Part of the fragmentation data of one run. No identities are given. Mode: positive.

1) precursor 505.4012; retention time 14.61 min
**abundant (25-100%)** 496.9597,487.2350,446.9872,488.2173
**less abundant (5-25%)** 445.1746,407.3221,420.9303,419.7211,496.2040,449.4791

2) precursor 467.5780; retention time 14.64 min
**abundant (25-100%)** 449.2744,409.2682,407.2054,132.0631,365.3468,450.3363
**less abundant (5-25%)** 379.2677,403.2818,408.3452,410.9899

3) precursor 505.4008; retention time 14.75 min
**abundant (25-100%)** 496.8585,487.2541,488.3876
**less abundant (5-25%)** 445.2271,497.4984,407.3329,469.2811,447.1686,461.4404,320.2393

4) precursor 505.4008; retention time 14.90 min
**abundant (25-100%)** 496.8423,505.4062,487.3397,497.4442,488.3033,445.4123
**less abundant (5-25%)** 385.3464,447.1609,421.0653,446.3330

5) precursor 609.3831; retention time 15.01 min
**abundant (25-100%)** 609.3892,475.2377,591.4278,419.2416,549.3979
**less abundant (5-25%)** 551.2834,592.2945,565.2809,309.1739,590.7466

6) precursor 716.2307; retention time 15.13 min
**abundant (25-100%)** 355.0709,237.0801,341.0189,429.0898
**less abundant (5-25%)** 359.0298,281.0515,371.1028,223.0646,299.0626,285.0106

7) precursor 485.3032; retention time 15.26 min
**abundant (25-100%)** 164.9205,181.0839,256.2646,123.0417,253.1413,353.1910,195.0999,329.1729,165.0903,95.0855

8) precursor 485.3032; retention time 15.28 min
**abundant (25-100%)** 485.3061,467.2910,425.1271
**less abundant (5-25%)** 468.3438,427.1513,359.1339,397.2339,353.1956,466.3592,411.2242

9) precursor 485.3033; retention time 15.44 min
**abundant (25-100%)** 164.9202,181.0845,195.0992,353.1913,425.1801,330.1758,256.2634,329.1741,123.0426,253.1421

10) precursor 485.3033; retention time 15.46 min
**abundant (25-100%)** 467.3499,425.1084,427.2148,468.3233
**less abundant (5-25%)** 397.1721,359.2777,411.3697,476.5234,426.2364,355.2466

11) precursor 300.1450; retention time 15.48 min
**abundant (25-100%)** 283.1298,282.1455
**less abundant (5-25%)** 241.1396,240.0832,264.2193,254.2522
**low abundance (0-5%)** 246.2803,265.1451,237.0819,242.1064

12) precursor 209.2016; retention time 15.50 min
**abundant (25-100%)** 191.0501,148.9918,167.1416
**less abundant (5-25%)** 139.1811,100.1185,152.1524,181.1695,163.1226,151.1592
**low abundance (0-5%)** 135.1470

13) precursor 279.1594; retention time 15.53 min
**abundant (25-100%)** 149.0237
**less abundant (5-25%)** 279.1571

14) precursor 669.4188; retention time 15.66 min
**abundant (25-100%)** 611.3710,651.3658,609.3714
**less abundant (5-25%)** 625.2551,613.3925,652.4697,581.3625,521.4518,569.6420,539.3229

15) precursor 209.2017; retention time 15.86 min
**abundant (25-100%)** 191.0521,149.0120,167.0183,182.2046,139.0934
**less abundant (5-25%)** 153.1878,151.1588,123.1239,135.1183,166.2072

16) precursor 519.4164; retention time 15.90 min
**abundant (25-100%)** 501.3658,461.2720,502.3747,459.1684
**less abundant (5-25%)** 513.5613,483.3794,475.1324,485.3102,477.1654,433.9129

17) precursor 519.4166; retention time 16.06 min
**abundant (25-100%)** 501.3070,459.2252,461.1827,510.7686,483.1470,502.1118
**less abundant (5-25%)** 484.2372,387.3068,513.5441,431.2973

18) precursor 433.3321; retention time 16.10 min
**abundant (25-100%)** 275.1725,289.1317,141.0965,127.0802,85.1001,293.1060,148.9934
**less abundant (5-25%)** 415.2162,307.0978,416.1440

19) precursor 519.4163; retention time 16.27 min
**abundant (25-100%)** 501.2923,459.1949,461.2415,502.3759
**less abundant (5-25%)** 483.3744,474.9082,435.0096,513.7302,510.8533,460.2224

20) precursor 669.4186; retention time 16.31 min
**abundant (25-100%)** 611.3525
**less abundant (5-25%)** 651.3252
**low abundance (0-5%)** 481.3548,660.0430,555.4292,609.1674,633.5599,539.3912,613.2271,423.3830

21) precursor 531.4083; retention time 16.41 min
**abundant (25-100%)** 345.2128,513.2963,273.1537,291.1519
**less abundant (5-25%)** 111.1049
**low abundance (0-5%)** 167.1383,185.1486,125.1239,122.9893,97.0827

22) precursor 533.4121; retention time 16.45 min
**abundant (25-100%)** 347.2074,515.4183,346.2310,275.1848,514.5499,293.1723,345.2213
**less abundant (5-25%)** 274.1771,273.1953,292.2043

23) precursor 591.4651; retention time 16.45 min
**abundant (25-100%)** 573.3914,574.4455,591.4569,533.4657
**less abundant (5-25%)** 532.4418,531.4769,385.2543,530.7964,461.2095,269.0638

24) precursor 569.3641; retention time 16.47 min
**abundant (25-100%)** 569.3681
**less abundant (5-25%)** 329.1542,267.1177
**low abundance (0-5%)** 534.9034,123.0422,209.0793,137.0178,290.1266,91.0650,509.0828

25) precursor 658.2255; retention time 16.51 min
**abundant (25-100%)** 237.0801,239.0766,238.0806
**less abundant (5-25%)** 163.0609,311.0993
**low abundance (0-5%)** 313.0964,312.0999,165.0573,283.0481,181.0713

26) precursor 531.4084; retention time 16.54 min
**abundant (25-100%)** 345.2022,513.3567,273.1733,291.1617
**less abundant (5-25%)** 111.1070
**low abundance (0-5%)** 167.1819,185.1565,97.1071,122.9409,363.2182

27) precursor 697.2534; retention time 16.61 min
**abundant (25-100%)** 679.4845,637.3669,638.6108,680.4421,653.3524
**less abundant (5-25%)** 311.2759,613.1527,565.4094,639.4919,577.1381

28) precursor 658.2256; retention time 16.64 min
**abundant (25-100%)** 237.0800,239.0764,238.0804
**less abundant (5-25%)** 163.0607
**low abundance (0-5%)** 311.0990,313.0967,312.1010,165.0578,164.0605,281.0483

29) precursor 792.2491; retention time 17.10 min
**abundant (25-100%)** 743.2104,505.1857,757.3308
**less abundant (5-25%)** 503.2194,504.1687,431.0833,521.2594,447.1284,741.7182,774.5923

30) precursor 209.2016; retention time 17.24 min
**abundant (25-100%)** 191.1478,149.1173,167.0365,139.1168
**less abundant (5-25%)** 153.1214,163.2087,151.1643
**low abundance (0-5%)** 133.0403,121.0870,113.1419

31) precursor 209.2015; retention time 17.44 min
**abundant (25-100%)** 191.0882,148.9862,182.2133,167.0794,139.1472
**less abundant (5-25%)** 152.1883,153.1892,163.1741,192.1623,181.1562

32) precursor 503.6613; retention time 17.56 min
**abundant (25-100%)** 503.6613
**less abundant (5-25%)** 502.6555
**low abundance (0-5%)** 503.3344,503.1456,503.4702,504.1545

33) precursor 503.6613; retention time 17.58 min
**abundant (25-100%)** 486.3220,485.3021
**less abundant (5-25%)** 487.2657,443.0346,445.0810,419.1007,467.1131,377.2384,345.3156,444.2000

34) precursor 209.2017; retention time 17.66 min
**abundant (25-100%)** 191.1233,148.9979,182.1790,167.0345,139.1729
**less abundant (5-25%)** 152.1842,192.2367,166.2022,153.1628,163.1159

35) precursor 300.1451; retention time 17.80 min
**abundant (25-100%)** 300.1487
**less abundant (5-25%)** 283.2018,282.1180
**low abundance (0-5%)** 264.2995,241.1787,265.1682,211.1179,226.9372,182.1379,242.2380

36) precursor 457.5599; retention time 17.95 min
**abundant (25-100%)** 120.9979
**less abundant (5-25%)** 439.2035,397.1145,110.1270
**low abundance (0-5%)** 399.1427,372.0955,92.9509,440.1671,325.2686,327.2043

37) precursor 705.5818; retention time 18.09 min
**abundant (25-100%)** 184.0736,185.0772
**less abundant (5-25%)** 186.0779
**low abundance (0-5%)** 124.9999

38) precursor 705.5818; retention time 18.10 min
**abundant (25-100%)** 184.0327,185.0349
**less abundant (5-25%)** 687.6563,186.0490
**low abundance (0-5%)** 686.6173

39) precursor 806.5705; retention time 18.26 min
**abundant (25-100%)** 184.0297,806.5641
**less abundant (5-25%)** 770.5062,478.3575,550.2670,552.2955,476.2706,626.6763
**low abundance (0-5%)** 788.4717,747.4323

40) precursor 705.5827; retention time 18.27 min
**abundant (25-100%)** 184.0738,185.0773
**less abundant (5-25%)** 186.0779
**low abundance (0-5%)** 125.0001,237.0804

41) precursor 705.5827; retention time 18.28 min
**abundant (25-100%)** 184.0374,184.9975
**less abundant (5-25%)** 687.4985,186.0433
**low abundance (0-5%)** 645.1549,688.3901,237.1258,696.5491,647.3395,646.1536

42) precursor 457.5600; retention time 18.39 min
**abundant (25-100%)** 121.0154
**low abundance (0-5%)** 122.0519,439.2042

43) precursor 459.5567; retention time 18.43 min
**abundant (25-100%)** 123.0155
**less abundant (5-25%)** 120.9660
**low abundance (0-5%)** 122.0550,301.2971,442.3044,441.3448,303.3529,124.0576,399.1092,236.9934

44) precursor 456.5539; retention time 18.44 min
**abundant (25-100%)** 121.0418
**low abundance (0-5%)** 371.1636,228.7441,124.0893,196.9534,205.8694,149.0471,154.1737,202.8050,384.2457

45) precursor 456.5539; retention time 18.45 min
**abundant (25-100%)** 121.0148
**less abundant (5-25%)** 439.3282
**low abundance (0-5%)** 371.2999,438.3751,397.1465,316.6739

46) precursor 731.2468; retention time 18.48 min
**abundant (25-100%)** 184.0738,237.0801
**less abundant (5-25%)** 238.0806,185.0774
**low abundance (0-5%)** 311.0984,312.0992,125.0002,163.0610

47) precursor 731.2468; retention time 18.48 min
**abundant (25-100%)** 682.1495
**less abundant (5-25%)** 184.0578,681.2950,237.0534
**low abundance (0-5%)** 238.0575,185.0372,712.5269,311.0842

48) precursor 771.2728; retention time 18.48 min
**abundant (25-100%)** 184.0737,162.9561,711.4313
**less abundant (5-25%)** 712.4448,649.5093,669.8779,197.0218,740.2189,199.8020,100.0572

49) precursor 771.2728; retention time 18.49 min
**abundant (25-100%)** 711.4163,712.4349
**low abundance (0-5%)** 753.5255,713.6055,184.0549,587.5288,673.6121,590.6779,752.7266,588.5083

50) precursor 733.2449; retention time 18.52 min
**abundant (25-100%)** 184.0758,684.2194
**less abundant (5-25%)** 683.2541,185.0815
**low abundance (0-5%)** 237.1116,239.0679,238.1021,240.1731

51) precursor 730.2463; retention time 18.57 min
**abundant (25-100%)** 681.1110
**less abundant (5-25%)** 184.0426,237.0503
**low abundance (0-5%)** 311.0404,711.5856

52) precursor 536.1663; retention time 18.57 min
**abundant (25-100%)** 281.0521,299.0625,415.0380,149.0453
**less abundant (5-25%)** 341.0188,147.0661,344.9773,221.0850,326.9668,223.0644

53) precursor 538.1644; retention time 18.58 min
**abundant (25-100%)** 283.0491,281.0519,149.0452,417.0354,301.0598,299.0624,282.0523,147.0661
**less abundant (5-25%)** 300.0629,343.0161

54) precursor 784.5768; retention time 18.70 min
**abundant (25-100%)** 184.0656
**less abundant (5-25%)** 185.0541,186.0254
**low abundance (0-5%)** 725.6459,767.8312,686.8965,601.5696,775.6726,767.0183,724.6921

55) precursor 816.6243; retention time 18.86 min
**abundant (25-100%)** 799.7169,502.3322,758.6661
**less abundant (5-25%)** 780.5540,757.6304,798.6182,756.6947,478.5083,631.6335,675.6572

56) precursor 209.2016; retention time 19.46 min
**abundant (25-100%)** 191.0765,149.0233,182.1996,166.9918,139.1062
**less abundant (5-25%)** 152.1994,100.1165,153.0804,192.2257,151.0560

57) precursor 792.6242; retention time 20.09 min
**abundant (25-100%)** 184.0737,262.2537,104.1070
**less abundant (5-25%)** 478.3303
**low abundance (0-5%)** 733.5215,774.5777,280.2644,609.5186,250.2517,587.5386

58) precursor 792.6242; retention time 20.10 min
**abundant (25-100%)** 774.6747,733.5658,612.6265,478.3033,734.6874
**less abundant (5-25%)** 262.2653,630.7698,651.6641,756.6062,184.0548

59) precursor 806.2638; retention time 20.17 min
**abundant (25-100%)** 237.0800,239.0765,238.0807
**low abundance (0-5%)** 311.0992,163.0608,313.0962,223.0646,312.1006,207.0696

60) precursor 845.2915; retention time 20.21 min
**abundant (25-100%)** 504.3609,760.7355,784.6552,785.6783,478.4008,774.7148,505.4308
**less abundant (5-25%)** 588.4097,782.7191,827.0530

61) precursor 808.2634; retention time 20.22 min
**abundant (25-100%)** 237.0799,239.0762,238.0805
**less abundant (5-25%)** 240.0776,146.9818,241.0728,313.0964
**low abundance (0-5%)** 163.0605,311.1004,184.0742

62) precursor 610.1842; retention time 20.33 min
**abundant (25-100%)** 355.0709,221.0850,285.0106,281.0521
**less abundant (5-25%)** 400.9857,149.0453,266.9998,299.0625,415.0381,239.0958

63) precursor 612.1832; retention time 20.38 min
**abundant (25-100%)** 357.0688,355.0709,356.0715,221.0850
**less abundant (5-25%)** 149.0452,285.0109,281.0522,402.9833,223.0814,287.0078

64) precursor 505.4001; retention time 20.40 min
**abundant (25-100%)** 497.0253,487.4350,446.3351,447.3598
**less abundant (5-25%)** 488.4214,445.3884,484.0862,469.4744,483.0530,478.4102

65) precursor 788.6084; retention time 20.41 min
**abundant (25-100%)** 184.0249
**less abundant (5-25%)** 185.0051,186.0207
**low abundance (0-5%)** 771.6317,524.3720,523.4385

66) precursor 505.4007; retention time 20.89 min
**abundant (25-100%)** 497.0443,487.4030,488.3879
**less abundant (5-25%)** 447.3046,445.3233,446.1266,443.1680,329.2911,449.4361,252.9280

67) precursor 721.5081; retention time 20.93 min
**abundant (25-100%)** 663.4136,661.4176,703.5999,597.5547,686.4642,685.5283,702.6323,675.7816,553.4091,620.1398

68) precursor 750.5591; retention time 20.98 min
**abundant (25-100%)** 184.0738
**less abundant (5-25%)** 185.0775
**low abundance (0-5%)** 186.0783,124.9991,495.2386,551.3489,214.9301,644.8986,500.2233,146.0537

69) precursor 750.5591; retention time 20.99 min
**abundant (25-100%)** 184.0480
**less abundant (5-25%)** 663.6358,184.9908,626.5687,625.6498,186.1274,733.1002
**low abundance (0-5%)** 496.2838,691.2125,449.3965

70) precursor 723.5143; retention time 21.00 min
**abundant (25-100%)** 664.4323,663.4188,705.5068,706.5165
**less abundant (5-25%)** 599.6019,608.4205
**low abundance (0-5%)** 665.2900,643.2766,607.5242,687.7012

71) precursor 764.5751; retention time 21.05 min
**abundant (25-100%)** 102.1278,184.0738
**less abundant (5-25%)** 746.4196
**low abundance (0-5%)** 185.0774,186.0784,351.7133,262.2561,236.2383,283.2578,669.2385

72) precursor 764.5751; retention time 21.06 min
**abundant (25-100%)** 746.6893,747.5660,663.4577,745.8896,184.1166,583.6597,705.6732,748.6010,584.6270,601.6130

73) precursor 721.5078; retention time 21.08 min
**abundant (25-100%)** 184.0562,637.2647,650.3747,329.1588
**less abundant (5-25%)** 597.6617,469.4365,592.6181,533.4593,453.0972,703.5345

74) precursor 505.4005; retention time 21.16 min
**abundant (25-100%)** 505.3937,496.8425,487.3339,497.4895
**less abundant (5-25%)** 447.2291,488.3783,407.2454,445.3969,421.1714,446.4498

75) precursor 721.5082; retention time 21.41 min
**abundant (25-100%)** 184.0739
**less abundant (5-25%)** 185.0772
**low abundance (0-5%)** 125.0000

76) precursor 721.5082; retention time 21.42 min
**abundant (25-100%)** 184.0318
**less abundant (5-25%)** 703.3821,663.4230,704.4843,185.0408,661.1602
**low abundance (0-5%)** 685.5423,691.2587,682.8769,712.7357

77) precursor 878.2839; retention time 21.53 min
**abundant (25-100%)** 829.2917
**less abundant (5-25%)** 828.6660,237.0675
**low abundance (0-5%)** 607.1876,311.1196,533.1509,355.1753,371.1010,385.1307,207.0784

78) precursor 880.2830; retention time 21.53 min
**abundant (25-100%)** 237.0800,238.0806
**less abundant (5-25%)** 239.0764,311.0986
**low abundance (0-5%)** 163.0609,223.0644,207.0688,313.0966,312.0993,281.0524

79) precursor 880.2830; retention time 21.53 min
**abundant (25-100%)** 831.2849
**less abundant (5-25%)** 830.4177,237.0595
**low abundance (0-5%)** 238.0271,239.0477,609.2049,311.1966

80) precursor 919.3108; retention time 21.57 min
**abundant (25-100%)** 860.7585,834.6649,861.7001,859.4243,833.6260
**less abundant (5-25%)** 309.3059,901.2016,818.6669,858.3702,769.6562

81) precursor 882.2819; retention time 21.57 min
**abundant (25-100%)** 237.0802,239.0767,238.0809
**less abundant (5-25%)** 240.0777,313.0972,163.0612
**low abundance (0-5%)** 223.0645,311.0992,241.0737,312.1003

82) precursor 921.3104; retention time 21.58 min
**abundant (25-100%)** 903.5919,835.8204,861.6625,862.6528,860.8179,621.4753,904.9572
**less abundant (5-25%)** 731.3675,635.3780,421.0793

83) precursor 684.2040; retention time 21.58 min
**abundant (25-100%)** 341.0191,359.0300,355.0714,221.0853,149.0455,429.0904
**less abundant (5-25%)** 225.0439,281.0524,285.0110,400.9861

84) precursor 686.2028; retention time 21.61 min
**abundant (25-100%)** 341.0185,343.0164,361.0271,357.0685,221.0850,359.0297,355.0709,342.0195,431.0882,149.0452

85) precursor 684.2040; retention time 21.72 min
**abundant (25-100%)** 341.0188,359.0298,355.0709,221.0850,429.0900,149.0453
**less abundant (5-25%)** 225.0437,281.0520,285.0104,400.9860

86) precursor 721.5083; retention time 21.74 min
**abundant (25-100%)** 184.0737
**less abundant (5-25%)** 617.0610,103.8997,481.3588,699.5670,194.9075,152.1530,180.1431,276.7428,262.9472

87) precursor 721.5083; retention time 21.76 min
**abundant (25-100%)** 721.5011
**less abundant (5-25%)** 703.5405,661.5233,663.3215,704.5679,184.0269,591.2524
**low abundance (0-5%)** 685.4260,636.6612,702.8088

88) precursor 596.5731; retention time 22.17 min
**abundant (25-100%)** 133.0863,596.5642,163.1123,469.9836,323.6768,401.8759,441.1611,504.3711,291.9217,291.9406

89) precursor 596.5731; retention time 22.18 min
**abundant (25-100%)** 579.4262,578.5712
**less abundant (5-25%)** 523.4192,538.3486,537.2057,577.6852,467.3310,511.1742,522.4788,561.3535

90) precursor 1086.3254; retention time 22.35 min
**abundant (25-100%)** 1001.3936,1028.5734,1036.9393,1026.9006,1068.1810
**less abundant (5-25%)** 1068.9319,1041.7795,797.2267,740.7966,914.0164

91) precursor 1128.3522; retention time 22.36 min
**abundant (25-100%)** 1110.1809,1043.6538,1070.6683,1110.9949,1068.3248,1069.1346,1092.5297,802.6439,1054.6667,828.4694

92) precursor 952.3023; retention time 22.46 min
**abundant (25-100%)** 903.2258
**less abundant (5-25%)** 237.0631,902.3401,681.1171
**low abundance (0-5%)** 607.1243,311.0599,371.0695,533.1294

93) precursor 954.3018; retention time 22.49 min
**abundant (25-100%)** 905.2361,904.6113
**less abundant (5-25%)** 237.0740,903.8416
**low abundance (0-5%)** 683.1725,238.0576,239.0217,609.1263,682.1694,311.0780

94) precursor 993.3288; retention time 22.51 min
**abundant (25-100%)** 975.8288,976.7578
**less abundant (5-25%)** 822.4794,935.7663,933.8643,935.1164,983.5016,974.7222,908.5018,907.6004

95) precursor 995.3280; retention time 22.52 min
**abundant (25-100%)** 977.2140,935.5157,937.8168,977.8638,910.8844,913.5642,731.5277,845.1239,934.4730,952.7667

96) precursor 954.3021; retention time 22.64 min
**abundant (25-100%)** 237.0800
**less abundant (5-25%)** 238.0804,239.0765,223.0640
**low abundance (0-5%)** 163.0610,311.0993,207.0707,221.0867,338.0164,460.1823

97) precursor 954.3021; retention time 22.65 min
**abundant (25-100%)** 905.2166
**less abundant (5-25%)** 237.0667
**low abundance (0-5%)** 936.2910,903.5670,612.8509,237.9577,682.3174,683.2833,609.2961,918.1221

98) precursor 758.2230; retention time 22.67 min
**abundant (25-100%)** 281.0519,341.0187,299.0623,149.0452,415.0378,221.0849,359.0295,355.0707,225.0434
**less abundant (5-25%)** 147.0661

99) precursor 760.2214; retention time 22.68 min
**abundant (25-100%)** 281.0520,149.0453,299.0622,341.0189,221.0849,184.0738,417.0357,343.0166,282.0525,283.0489

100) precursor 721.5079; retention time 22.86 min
**abundant (25-100%)** 703.6432,661.4095,704.6971,663.4949,703.0040,685.5130
**less abundant (5-25%)** 686.6049,636.3373,465.4221,665.5744

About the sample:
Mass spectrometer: LTQ Velos ETD
Run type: pooled QC
Method: lipidomics LC-MS/MS positive mode
Title: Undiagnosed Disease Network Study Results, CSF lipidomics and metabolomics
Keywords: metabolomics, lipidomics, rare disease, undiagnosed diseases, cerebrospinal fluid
